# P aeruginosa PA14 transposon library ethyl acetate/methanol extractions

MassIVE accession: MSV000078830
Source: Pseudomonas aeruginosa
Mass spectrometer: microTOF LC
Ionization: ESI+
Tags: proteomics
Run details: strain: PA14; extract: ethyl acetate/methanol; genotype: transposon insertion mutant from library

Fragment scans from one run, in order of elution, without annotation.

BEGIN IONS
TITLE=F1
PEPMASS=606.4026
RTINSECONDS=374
603.3802 100
144.0825 69
434.0759 69
177.1104 63
286.2063 60
133.0890 58
207.0542 58
257.7908 56
343.2527 56
536.4767 54
END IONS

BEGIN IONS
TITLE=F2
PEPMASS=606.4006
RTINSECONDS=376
606.3977 100
407.2022 6
171.0327 5
188.1106 5
159.0308 4
603.3849 4
382.3199 4
477.1531 3
113.1410 3
333.1841 3
END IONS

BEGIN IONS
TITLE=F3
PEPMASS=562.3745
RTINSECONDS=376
562.3719 100
181.1620 15
209.1905 10
377.2146 9
199.1700 7
85.1011 7
143.1095 6
519.3045 6
316.8448 5
162.1404 5
END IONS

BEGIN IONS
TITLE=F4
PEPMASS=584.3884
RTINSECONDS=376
584.3844 100
581.8732 8
437.3257 7
311.2901 6
368.3585 6
565.3990 4
144.0739 4
540.8861 4
542.9486 3
566.4108 3
END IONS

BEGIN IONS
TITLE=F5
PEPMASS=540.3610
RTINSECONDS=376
540.3569 100
341.2251 4
455.1494 4
150.9691 4
340.9308 4
489.4420 4
189.0472 3
183.1865 3
316.1984 3
251.0910 3
END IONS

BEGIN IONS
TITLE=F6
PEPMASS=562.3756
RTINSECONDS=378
562.3705 100
181.1568 18
163.1506 10
199.1686 4
560.3895 3
166.0925 3
532.4549 3
177.1127 3
331.1628 3
153.1226 3
END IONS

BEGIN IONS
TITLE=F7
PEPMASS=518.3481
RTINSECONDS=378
518.3436 100
89.0620 9
205.0874 9
515.3619 8
144.0795 8
429.1242 6
516.3364 6
95.0851 6
364.1820 6
455.3399 5
END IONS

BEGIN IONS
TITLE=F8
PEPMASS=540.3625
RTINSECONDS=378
540.3572 100
527.8905 8
452.2712 7
538.4283 7
443.0065 6
274.1513 5
413.2701 5
457.3279 5
356.1981 5
485.3613 5
END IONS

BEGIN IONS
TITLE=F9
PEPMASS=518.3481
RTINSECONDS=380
518.3486 100
122.0346 11
133.0819 8
492.2244 8
515.3568 8
210.9063 7
421.2386 7
260.1651 7
354.2401 6
385.2672 5
END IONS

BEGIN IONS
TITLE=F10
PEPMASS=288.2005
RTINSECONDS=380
288.2042 100
286.1813 47
186.0554 41
175.0629 22
188.0708 15
272.2053 13
176.0603 12
146.0593 12
198.0922 10
202.0863 10
END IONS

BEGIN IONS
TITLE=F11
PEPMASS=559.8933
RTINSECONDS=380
181.1631 100
482.3331 44
135.1191 42
227.2148 38
558.2794 37
199.1635 36
107.0888 35
125.1024 35
153.1385 35
126.1025 34
END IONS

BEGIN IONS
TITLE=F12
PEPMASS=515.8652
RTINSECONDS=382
310.2087 100
85.0953 98
293.1827 93
135.1042 88
125.1380 80
305.1663 80
134.0912 73
279.1129 73
133.0966 70
257.2664 70
END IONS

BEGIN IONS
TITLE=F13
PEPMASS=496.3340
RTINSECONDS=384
496.3307 100
493.3205 23
273.1388 11
334.1618 11
317.2190 10
89.0619 9
328.1649 9
324.1360 9
207.1002 8
244.1700 8
END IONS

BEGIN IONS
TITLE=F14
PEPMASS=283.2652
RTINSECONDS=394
226.0964 100
186.0566 21
227.0957 17
120.0624 17
123.1076 16
266.1265 14
175.0657 12
107.0833 12
105.0645 9
102.0895 9
END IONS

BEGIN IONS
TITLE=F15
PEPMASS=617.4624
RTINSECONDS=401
617.4535 100
479.9701 11
384.2418 10
286.1854 9
580.4380 7
393.2020 7
158.0598 6
272.2235 6
345.1456 6
341.2253 6
END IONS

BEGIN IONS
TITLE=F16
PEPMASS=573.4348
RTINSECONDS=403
573.4344 100
288.1932 20
289.2015 8
287.2015 6
548.2339 6
442.2956 5
571.4888 5
300.1538 4
173.1146 4
415.7096 4
END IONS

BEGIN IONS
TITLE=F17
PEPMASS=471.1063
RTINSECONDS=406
172.1170 100
174.1159 15
128.1432 10
162.0187 10
286.0202 10
417.2575 10
117.0590 9
298.9733 9
438.2831 8
364.9973 8
END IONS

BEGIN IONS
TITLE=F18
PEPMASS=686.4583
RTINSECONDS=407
686.4557 100
174.0721 11
415.2773 9
212.0742 8
384.2544 8
80.0515 7
332.2426 7
463.2494 7
101.0618 7
355.2725 6
END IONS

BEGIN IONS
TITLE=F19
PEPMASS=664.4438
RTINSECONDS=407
664.4399 100
166.0926 10
377.2149 6
333.9876 5
342.1562 5
539.4495 5
102.0638 5
375.1997 4
496.2629 4
133.0819 4
END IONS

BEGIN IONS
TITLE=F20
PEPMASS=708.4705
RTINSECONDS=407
708.4641 100
705.5805 7
144.0796 6
422.2333 6
475.2896 5
485.3474 5
333.2192 5
615.9630 5
664.9596 5
117.0936 5
END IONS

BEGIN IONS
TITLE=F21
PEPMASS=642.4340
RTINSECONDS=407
642.4256 100
270.1766 8
116.0544 8
260.1711 7
144.0788 7
199.1252 7
218.0941 7
133.0853 6
204.1939 6
145.0759 6
END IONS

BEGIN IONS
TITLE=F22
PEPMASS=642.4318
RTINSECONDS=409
642.4316 100
177.1127 19
85.1012 7
166.0926 7
639.9044 6
283.2586 5
188.1068 5
499.3490 5
260.1670 4
286.1779 4
END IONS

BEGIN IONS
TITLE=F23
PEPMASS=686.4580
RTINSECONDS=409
686.4550 100
144.0772 9
360.1550 5
85.1044 4
115.0815 4
525.7693 4
499.3633 3
419.2393 3
155.1008 3
422.2334 3
END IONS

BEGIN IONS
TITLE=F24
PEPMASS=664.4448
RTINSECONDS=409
664.4399 100
144.0796 11
253.2878 6
277.1782 6
177.1078 6
333.1948 5
178.1406 5
200.1068 5
166.0909 4
479.2303 4
END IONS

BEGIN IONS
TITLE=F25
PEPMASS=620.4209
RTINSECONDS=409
620.4154 100
133.0842 6
617.4532 6
448.9429 5
617.9348 5
144.0753 5
87.0465 4
157.0917 4
379.1544 4
155.0929 4
END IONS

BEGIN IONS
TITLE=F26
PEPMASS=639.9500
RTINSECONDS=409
221.1357 100
166.0844 96
377.2199 82
287.1459 68
89.0560 62
260.1661 57
161.1196 56
427.3042 51
635.9602 50
562.3682 49
END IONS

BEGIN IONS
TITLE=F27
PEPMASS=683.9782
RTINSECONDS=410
144.0796 100
166.0854 67
530.3833 62
232.1218 49
286.1962 49
133.0893 46
188.1020 46
170.2003 44
222.1321 41
283.1635 38
END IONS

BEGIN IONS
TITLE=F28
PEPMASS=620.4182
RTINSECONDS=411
620.4119 100
133.0892 4
166.0925 4
89.0601 2
188.1069 2
146.0909 2
465.2679 2
111.0759 2
144.0795 2
286.1838 2
END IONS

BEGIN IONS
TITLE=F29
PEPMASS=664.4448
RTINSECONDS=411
664.4425 100
144.0795 9
260.1642 4
102.0702 4
188.1027 4
515.3563 4
287.1781 3
457.3141 3
80.0571 3
309.3159 3
END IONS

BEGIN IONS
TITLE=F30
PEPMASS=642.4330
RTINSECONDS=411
642.4263 100
133.0892 8
557.0446 3
166.0971 3
146.0909 3
71.0856 2
218.1034 2
172.1097 2
620.3680 2
333.1803 2
END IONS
